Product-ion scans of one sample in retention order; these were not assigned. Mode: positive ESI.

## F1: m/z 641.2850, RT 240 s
227.1262 41
397.2267 18
415.2287 19
437.2594 15
453.1946 16
623.3447 18
638.4042 38
639.3425 58
639.4363 20
641.2807 100

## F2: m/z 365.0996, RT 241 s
152.9899 8
162.9759 11
177.1267 3
180.9888 58
199.0006 6
237.0537 8
255.0614 5
311.1255 9
363.2066 8
365.0982 100

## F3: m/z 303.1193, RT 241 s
115.0693 7
145.0784 6
153.1607 8
233.1356 8
276.0959 9
281.1650 13
283.0721 9
285.1075 8
301.1370 8
303.1212 100

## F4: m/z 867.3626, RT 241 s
268.2614 5
269.2686 3
365.2096 5
371.3292 5
665.3510 3
747.3059 4
807.3517 11
864.4662 4
865.4920 6
867.3602 100

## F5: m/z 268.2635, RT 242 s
113.0929 2
127.0705 1
177.0891 1
197.0020 1
211.2043 2
223.1693 1
248.1180 1
251.2005 2
261.1227 1
268.2626 100

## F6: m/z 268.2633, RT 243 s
95.0823 3
113.0925 3
125.0923 6
145.1023 3
211.2031 2
212.1276 2
227.1149 2
233.1743 2
251.1967 4
268.2628 100

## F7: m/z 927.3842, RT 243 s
365.2114 1
568.2572 2
747.3180 1
748.3127 1
807.3315 4
808.3312 1
867.3596 13
868.3619 6
869.3799 1
927.3821 100

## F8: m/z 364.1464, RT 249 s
133.0956 79
137.0850 62
140.1153 60
157.0801 62
191.1022 70
231.0897 85
269.1741 100
278.1547 62
341.1284 85
346.2337 70

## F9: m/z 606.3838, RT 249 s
154.0813 27
365.1367 23
366.1328 24
425.3376 29
426.3200 100
427.3483 39
589.3423 20
603.3460 36
603.3813 63
604.3901 22

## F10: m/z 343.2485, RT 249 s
105.0297 75
149.0568 100
163.0734 41
212.9868 12
238.9999 20
265.0151 17
281.0357 8
283.0266 68
284.0298 18
343.2484 29

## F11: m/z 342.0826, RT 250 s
105.0294 88
149.0575 100
150.0594 14
163.0737 13
238.9987 19
265.0136 13
281.0311 12
283.0262 83
285.0279 14
342.0822 19

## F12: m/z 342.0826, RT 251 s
105.0292 93
106.0332 12
149.0568 100
163.0745 14
238.9985 21
265.0163 14
267.0189 10
283.0266 77
285.0290 17
342.0812 11

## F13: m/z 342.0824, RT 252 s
105.0294 87
149.0567 100
150.0607 12
163.0739 16
238.9994 18
265.0118 9
283.0244 75
284.0310 9
285.0258 20
342.0792 9

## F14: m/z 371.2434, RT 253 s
95.0813 7
97.0967 11
125.0908 12
127.1092 16
149.0571 25
189.1112 33
268.2650 12
324.3255 27
369.3868 36
371.2425 100

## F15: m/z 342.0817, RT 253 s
105.0288 84
149.0567 100
163.0728 54
238.9914 12
240.2346 11
265.0126 20
279.2361 13
283.0255 64
285.0267 11
340.1172 21

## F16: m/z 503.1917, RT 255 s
105.0296 6
149.0569 100
150.0594 11
193.0831 18
293.1027 8
337.1285 11
501.2812 4
501.3142 5

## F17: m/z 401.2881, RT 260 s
161.1383 1
196.1013 1
197.1366 1
247.1277 1
321.1234 1
345.1434 3
365.2467 1
399.2430 2
399.3063 3
401.2880 100

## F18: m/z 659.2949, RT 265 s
151.1171 3
289.1145 4
337.1031 32
338.1046 7
345.1793 100
346.1841 20
347.1745 3
656.3852 3
657.3582 5
657.4028 5

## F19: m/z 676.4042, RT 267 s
89.0551 7
335.2169 7
337.1044 26
347.1494 7
361.2379 6
365.1341 37
366.1434 7
673.3922 7
674.4146 11
676.3994 100

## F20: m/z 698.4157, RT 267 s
133.0763 10
177.1090 15
228.1277 9
293.2124 9
445.6610 10
677.4218 11
695.3677 11
695.4271 11
696.4359 29
698.4099 100

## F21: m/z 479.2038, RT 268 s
163.0733 2
189.1134 2
383.2082 2
459.3879 2
476.2703 2
476.3037 3
477.2411 2
477.2791 8
477.3219 4
479.2043 100

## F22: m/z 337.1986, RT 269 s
113.0920 6
166.0837 8
175.1526 6
209.1493 6
237.1774 6
319.2083 7
320.2245 6
327.6805 6
335.2149 16
337.1972 100

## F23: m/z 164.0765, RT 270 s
105.0291 100
106.0326 10
164.0758 32

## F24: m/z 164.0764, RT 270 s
105.0291 100
106.0331 9
164.0774 31

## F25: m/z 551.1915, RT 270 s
105.0301 5
149.0572 100
150.0604 10
193.0842 37
194.0879 5
341.1027 5
548.3749 5

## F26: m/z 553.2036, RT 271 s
124.0775 4
149.0567 50
150.0587 5
177.1078 5
193.0825 9
341.1033 4
550.3121 5
551.3239 6
551.6548 5
553.2045 100

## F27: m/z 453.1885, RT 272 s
145.1203 1
163.1290 3
217.1060 1
247.1676 1
291.1983 2
317.1989 3
395.1399 2
451.2685 2
451.3164 2
453.1888 100

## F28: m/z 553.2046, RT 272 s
149.0567 4
165.0894 2
261.1073 2
333.0952 6
334.0970 2
550.3150 2
551.3174 9
551.5672 4
551.6552 12
553.2043 100

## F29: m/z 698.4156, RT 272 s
89.0545 7
133.0832 6
166.0889 5
177.1118 7
247.2068 3
399.1818 7
696.0728 5
696.4161 20
696.7556 17
698.4105 100

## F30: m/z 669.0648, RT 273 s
89.0543 10
133.0824 7
177.1105 5
188.1011 5
221.1392 4
291.2332 5
666.7211 8
667.0591 17
667.4019 10
669.0594 100

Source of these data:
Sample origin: Homo sapiens
Acquired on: maXis
Material: skin
Clinical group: healthy
Dataset: DrugMetabolism
Accession: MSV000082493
